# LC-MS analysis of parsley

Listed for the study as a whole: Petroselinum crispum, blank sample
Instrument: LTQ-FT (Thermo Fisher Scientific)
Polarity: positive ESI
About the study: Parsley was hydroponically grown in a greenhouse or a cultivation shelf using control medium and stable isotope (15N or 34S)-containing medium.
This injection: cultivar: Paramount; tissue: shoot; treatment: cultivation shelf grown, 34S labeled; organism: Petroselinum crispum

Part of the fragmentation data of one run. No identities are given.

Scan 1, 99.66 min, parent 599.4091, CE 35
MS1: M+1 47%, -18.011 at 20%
- mid, 4-15%: 417.3402, 365.3745, 299.3458, 459.3594, 247.1980, 413.4932, 499.4679, 564.5662, 383.2823, 542.5486, 261.2801, 507.3160, 557.5778, 273.0518, 287.1714, 523.4342, 432.3324, 373.3317, 223.1765, 221.1070, 249.1239, 209.0853, 337.2476, 378.3995, 263.1607, 311.3113, 335.3039, 379.3318
- high, 15-50%: 582.5727, 431.3669, 563.5543, 541.4592, 377.3345, 233.2335, 391.3844
- top, >50%: 581.4852

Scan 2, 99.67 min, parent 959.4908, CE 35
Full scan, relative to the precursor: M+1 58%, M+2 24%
- mid, 4-15%: 528.2781
- high, 15-50%: 796.5566, 471.3051, 527.2784
- top, >50%: 795.4831

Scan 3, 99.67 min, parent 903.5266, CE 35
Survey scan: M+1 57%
- mid, 4-15%: 703.5793, 635.3863, 867.4144, 693.5730
- high, 15-50%: 557.5561, 739.4348, 496.5044, 885.5172, 721.4559, 453.4597
- top, >50%: 471.3981, 575.5303

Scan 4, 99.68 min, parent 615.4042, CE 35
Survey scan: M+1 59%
- mid, 4-15%: 430.4349, 559.5831, 580.5551, 377.4505, 261.0961, 364.3138
- high, 15-50%: 599.5225, 558.4706
- top, >50%: 598.4479

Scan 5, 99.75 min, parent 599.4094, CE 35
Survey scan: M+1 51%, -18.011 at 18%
- mid, 4-15%: 365.3857, 417.3958, 292.2887, 413.3936, 499.5428, 383.3812, 401.3187, 299.1802, 375.3669, 557.4993, 379.3194, 249.2298, 221.1717, 523.5052, 261.1522, 247.2374, 273.2357, 209.0900, 301.3029, 223.1261, 263.3149, 289.2148, 195.1985, 275.2509, 311.1071, 481.3674
- high, 15-50%: 377.3463, 541.4783, 431.4133, 563.6939, 233.2008, 507.3792, 459.4345, 291.2109, 580.6815
- top, >50%: 581.6053

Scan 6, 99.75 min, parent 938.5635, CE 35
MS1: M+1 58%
- mid, 4-15%: 885.3654, 721.3610, 471.3369, 575.5768
- high, 15-50%: 739.4462
- top, >50%: 903.3991

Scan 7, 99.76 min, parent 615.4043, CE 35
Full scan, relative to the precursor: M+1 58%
- mid, 4-15%: 261.1865, 389.3331, 299.2085, 377.3690, 247.1897, 285.1479
- high, 15-50%: 429.4354, 557.4910
- top, >50%: 597.4184

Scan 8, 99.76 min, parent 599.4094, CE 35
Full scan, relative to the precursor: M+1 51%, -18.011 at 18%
- mid, 4-15%: 413.4069, 233.2380, 379.3139, 564.5842, 507.5020, 391.3805, 523.5671, 299.3674, 542.6209, 378.3986, 383.2407, 287.2515, 459.3419, 277.2210, 247.1624, 249.1380, 321.2925, 499.5134, 411.3293, 432.3747, 261.2374, 363.3253, 359.3575, 373.3805, 540.9337, 235.2337
- high, 15-50%: 431.3707, 377.3834, 582.4957, 541.5701, 557.4203, 563.4232, 209.1096, 365.2936, 417.4360
- top, >50%: 581.4377

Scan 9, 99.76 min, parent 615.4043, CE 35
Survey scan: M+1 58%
- mid, 4-15%: 221.0927, 261.1711, 558.4984, 377.3619, 430.3888, 287.3116, 247.1604, 273.1354, 299.2668, 523.3444, 363.3008, 579.3386
- high, 15-50%: 598.4811, 429.3312, 557.4526
- top, >50%: 597.4395

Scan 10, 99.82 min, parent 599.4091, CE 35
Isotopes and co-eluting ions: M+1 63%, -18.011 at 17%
- mid, 4-15%: 580.6668, 459.4025, 557.4494, 233.1557, 383.3501, 507.5818, 413.3768, 273.1453, 499.5162, 379.3000, 235.2215, 249.1162, 523.6072, 221.1954, 505.3803, 391.3320, 497.4562, 287.2553, 292.3324, 247.2085, 375.2497, 481.5477, 315.1578, 211.1358, 275.2755, 263.2356
- high, 15-50%: 431.4186, 377.2560, 563.3937, 365.2905, 291.2566, 209.1725, 417.3914, 299.2811, 541.6230
- top, >50%: 581.4864

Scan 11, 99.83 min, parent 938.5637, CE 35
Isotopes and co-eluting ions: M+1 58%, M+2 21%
- mid, 4-15%: 885.5199, 739.3840, 575.6058, 557.4427, 471.4136, 721.6073
- top, >50%: 903.2994

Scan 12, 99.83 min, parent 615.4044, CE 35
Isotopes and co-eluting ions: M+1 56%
- mid, 4-15%: 557.5316, 261.2398, 221.0507, 299.3658, 523.3973, 247.2092, 285.2244
- high, 15-50%: 429.3360
- top, >50%: 597.4580

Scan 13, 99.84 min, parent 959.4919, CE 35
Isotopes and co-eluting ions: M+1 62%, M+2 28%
- high, 15-50%: 527.3090, 471.2961
- top, >50%: 795.6036

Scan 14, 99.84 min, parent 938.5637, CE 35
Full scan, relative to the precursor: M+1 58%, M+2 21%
- mid, 4-15%: 902.8453, 885.4165, 471.4407, 721.5257, 575.5850
- high, 15-50%: 739.5064
- top, >50%: 903.4474

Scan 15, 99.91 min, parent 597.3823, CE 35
- mid, 4-15%: 209.1801, 275.1801, 247.0558, 299.2294, 249.2283, 413.3755, 507.3568, 523.3852, 263.2120, 221.1960, 291.2216, 379.3333, 261.2409, 311.2842, 375.3958, 313.2643, 499.4537, 539.2637, 557.6547, 273.1259, 497.4113, 391.3167, 430.7947, 399.4019, 225.1801
- high, 15-50%: 377.3270, 563.5164, 431.4754, 541.5433, 417.3177, 233.2310, 580.9274, 365.3243, 383.3702, 459.5242
- top, >50%: 581.5991

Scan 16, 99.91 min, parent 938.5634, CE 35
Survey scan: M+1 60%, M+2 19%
- mid, 4-15%: 902.7886, 721.3735, 575.5421, 919.5989, 471.4021, 417.1792, 920.3679
- high, 15-50%: 739.4382, 885.5971
- top, >50%: 903.4823

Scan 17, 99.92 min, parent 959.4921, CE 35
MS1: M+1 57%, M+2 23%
- mid, 4-15%: 527.3210, 471.3210
- top, >50%: 795.5128

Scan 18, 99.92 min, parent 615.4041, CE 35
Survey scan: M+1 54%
- mid, 4-15%: 261.1560, 247.2212, 377.3761, 221.1316, 299.0838, 363.3741, 389.2719, 285.1912, 558.5550, 579.4639, 311.2044, 497.5772, 445.4059
- high, 15-50%: 598.4428, 429.3334, 557.4149
- top, >50%: 597.4636

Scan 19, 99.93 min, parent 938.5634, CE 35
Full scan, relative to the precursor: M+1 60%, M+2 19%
- mid, 4-15%: 885.5751, 721.5748, 471.3944
- high, 15-50%: 739.3936
- top, >50%: 903.4029

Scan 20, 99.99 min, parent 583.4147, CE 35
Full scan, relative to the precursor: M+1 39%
- mid, 4-15%: 167.0062, 547.4634, 311.3007, 443.3339, 349.3856, 359.2557, 317.2486, 391.4379, 221.1369, 209.1589, 345.3036, 365.3821, 389.3036, 261.1789, 299.2501, 249.1189, 285.2018, 489.8489, 297.2048, 259.2754, 425.4582, 337.3391, 413.5052, 223.1353, 303.3427, 527.5325
- high, 15-50%: 564.7663, 351.1898, 363.3617, 233.1494, 375.3757, 429.3669
- top, >50%: 565.5953, 377.3355, 491.4244, 490.4573

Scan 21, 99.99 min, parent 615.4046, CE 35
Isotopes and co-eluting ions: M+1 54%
- mid, 4-15%: 261.1158, 558.5281, 389.4050, 377.3726, 221.0776, 247.1697, 273.2025, 430.4578
- high, 15-50%: 598.5796, 429.3680, 557.4288
- top, >50%: 597.4922

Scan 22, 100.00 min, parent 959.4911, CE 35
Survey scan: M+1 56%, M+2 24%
- mid, 4-15%: 795.0402, 527.3685
- high, 15-50%: 471.3050
- top, >50%: 795.6410

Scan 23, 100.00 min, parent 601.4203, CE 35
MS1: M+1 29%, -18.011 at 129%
- mid, 4-15%: 271.2223, 572.4117, 364.2778, 247.2570, 539.4988, 237.1358, 378.2725, 233.1584, 564.4935, 542.4361, 181.0342, 221.1007, 197.0719, 201.1463, 460.4011, 315.0609, 490.4336, 175.0775, 586.6081
- high, 15-50%: 234.1472, 583.5403, 218.9182, 585.5717, 223.1256, 209.1745, 265.0570, 465.2426, 299.2940, 235.2144, 558.5128, 567.4175, 195.1945, 379.3638
- top, >50%: 582.4608, 363.3443, 557.3183

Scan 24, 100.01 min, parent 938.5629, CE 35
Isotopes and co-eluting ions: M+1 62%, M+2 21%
- mid, 4-15%: 885.4056, 721.4222, 471.4244, 575.4234
- high, 15-50%: 739.4122
- top, >50%: 903.3981

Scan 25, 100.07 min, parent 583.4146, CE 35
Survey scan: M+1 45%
- mid, 4-15%: 167.0079, 259.2230, 443.4537, 451.4996, 233.2184, 221.1021, 345.1920, 285.0034, 387.3572, 509.0856, 175.1204, 431.4686, 485.4694, 365.3165, 247.2701, 349.4017, 375.3188, 389.4440, 317.2643, 219.2317, 303.3705, 209.2549, 261.3096, 391.4208, 478.4304, 547.6451, 275.2577
- high, 15-50%: 490.5065, 351.3426, 363.2282, 564.7135, 429.4367, 311.2317
- top, >50%: 565.4906, 377.2440, 491.5173

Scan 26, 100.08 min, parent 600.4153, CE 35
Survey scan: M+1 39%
- mid, 4-15%: 271.2830, 572.3579, 221.1547, 195.0515, 261.2628, 447.3792, 542.5811, 378.3448, 181.0410, 187.1960, 265.2516, 364.3065, 235.1886, 281.1559, 549.3989, 289.3013, 251.2731
- high, 15-50%: 234.1716, 585.4457, 583.4854, 567.4153, 209.0721, 219.0989, 223.1369, 558.4866, 465.3609, 539.4095, 564.4862, 299.1994, 233.1864, 379.3536, 432.3728, 508.2634
- top, >50%: 582.4988, 363.3533, 557.2953

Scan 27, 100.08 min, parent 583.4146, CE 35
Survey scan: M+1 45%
- mid, 4-15%: 443.2941, 378.3703, 492.4196, 259.3227, 167.0442, 311.3208, 375.4091, 359.2178, 345.4021, 317.0195, 429.4666, 547.4156, 389.4577, 275.2500, 430.3785, 261.2451, 221.2316, 451.4694, 391.4396, 299.2491, 478.3365, 247.2796, 509.3872, 223.0982, 209.1964, 341.2819, 365.3453, 173.2023, 425.4279
- high, 15-50%: 377.2670, 566.5087, 491.4584, 351.3556, 363.2468, 233.0962
- top, >50%: 565.4957

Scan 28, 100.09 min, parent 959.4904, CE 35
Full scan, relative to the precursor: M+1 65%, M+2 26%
- mid, 4-15%: 681.4525
- high, 15-50%: 796.6071, 471.3055, 527.3531
- top, >50%: 795.4873

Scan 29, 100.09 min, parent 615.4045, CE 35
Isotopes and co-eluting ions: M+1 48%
- mid, 4-15%: 430.3035, 429.3641, 448.3815, 559.5927
- high, 15-50%: 599.5291, 558.4776
- top, >50%: 598.5178

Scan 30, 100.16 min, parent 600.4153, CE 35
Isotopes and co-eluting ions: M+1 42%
- mid, 4-15%: 364.4424, 197.2097, 233.2036, 195.1050, 329.3931, 391.2617, 365.3076, 275.3013, 225.2703, 379.3125, 447.2789, 539.5174, 564.5300, 219.2214, 273.1982, 359.2371
- high, 15-50%: 363.2880, 557.3909, 377.3467, 431.4336, 585.6044, 507.4911, 417.3421, 567.4284, 209.2463, 541.4228, 299.1307, 234.0918, 221.1662, 563.4678, 261.1362, 223.2397, 211.2027, 285.2993
- top, >50%: 581.5311, 582.4608

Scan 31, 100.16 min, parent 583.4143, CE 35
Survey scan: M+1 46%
- mid, 4-15%: 261.1989, 429.2941, 375.3438, 221.1007, 443.4529, 547.4207, 349.2532, 335.2878, 425.2844, 285.2197, 359.2371, 275.0753, 345.3229, 391.3884, 325.2727, 527.4847, 293.3469, 451.3996, 503.5172, 333.2181, 317.2381, 241.1137, 201.1273, 331.3227, 489.7615
- high, 15-50%: 490.4066, 351.2537, 363.2903, 564.8419, 166.9621, 233.2438, 259.2646, 311.3012
- top, >50%: 565.4755, 377.3027, 491.5294

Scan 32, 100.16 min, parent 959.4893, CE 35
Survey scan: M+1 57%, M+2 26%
- mid, 4-15%: 472.4297, 528.4389
- high, 15-50%: 527.3127, 471.2901
- top, >50%: 795.4971, 796.4983

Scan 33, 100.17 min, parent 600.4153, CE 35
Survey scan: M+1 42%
- mid, 4-15%: 197.1567, 465.2185, 572.3986, 378.3128, 379.3237, 558.2598, 364.3932, 345.3482, 564.6365, 259.2491, 283.2299, 211.1167, 377.3452, 233.2521, 311.1902, 255.1687, 289.3605, 247.2761, 190.9545
- high, 15-50%: 557.3233, 234.1304, 583.5144, 585.4191, 362.3144, 209.1078, 567.5098, 219.1579, 299.2842, 223.2117, 539.4919, 221.2287, 508.4595, 237.1855, 273.2006
- top, >50%: 582.4944, 363.2879

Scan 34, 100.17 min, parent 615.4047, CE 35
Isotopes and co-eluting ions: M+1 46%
- mid, 4-15%: 429.6868, 557.8375, 364.2776, 286.3508, 448.4248, 498.3938, 540.4807, 524.4467, 275.2965, 580.3697, 323.0507, 377.3067, 338.1958
- high, 15-50%: 558.5079, 599.6257, 430.3669, 559.4627
- top, >50%: 598.4590

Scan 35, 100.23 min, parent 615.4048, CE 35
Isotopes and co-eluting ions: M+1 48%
- mid, 4-15%: 389.4073, 261.2387, 523.2234, 363.3367, 447.3071, 285.2988
- high, 15-50%: 429.4449, 557.4669
- top, >50%: 597.4302

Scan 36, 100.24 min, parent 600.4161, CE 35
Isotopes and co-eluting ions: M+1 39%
- mid, 4-15%: 508.5101, 391.3845, 207.1592, 247.3082, 572.4241, 235.1307, 237.2386, 499.5248, 465.3361, 459.3776, 281.1237, 413.2012
- high, 15-50%: 507.4078, 377.3265, 431.3118, 209.1891, 585.4313, 379.3732, 221.2227, 299.1846, 234.1807, 541.3532, 563.5546, 218.9597, 365.3271, 567.4058, 249.0573, 261.2324, 277.1273, 195.1363, 417.3151, 223.2616, 211.1536
- top, >50%: 581.5103, 582.4827, 557.4529

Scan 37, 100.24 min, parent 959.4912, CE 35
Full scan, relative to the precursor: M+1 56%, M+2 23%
- mid, 4-15%: 472.3047
- high, 15-50%: 796.5517, 527.3405, 471.2939
- top, >50%: 795.4772

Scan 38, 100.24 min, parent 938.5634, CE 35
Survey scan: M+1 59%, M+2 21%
- mid, 4-15%: 903.9115, 739.6992, 722.4656, 576.5239, 558.5076, 471.3476, 575.5440, 472.3925
- high, 15-50%: 740.5139, 886.4283
- top, >50%: 904.5166

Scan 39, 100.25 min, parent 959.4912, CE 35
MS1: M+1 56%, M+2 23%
- mid, 4-15%: 472.2869, 471.2876, 527.4242, 528.4033, 529.1753
- high, 15-50%: 795.7764, 797.6254
- top, >50%: 796.5208

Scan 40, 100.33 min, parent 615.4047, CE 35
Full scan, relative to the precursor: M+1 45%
- mid, 4-15%: 557.5447, 579.4501, 389.3616, 523.4064, 221.1158, 261.1661, 377.3211, 445.4328, 247.2894, 311.2422, 363.2755, 513.3542
- high, 15-50%: 429.3443
- top, >50%: 597.4333
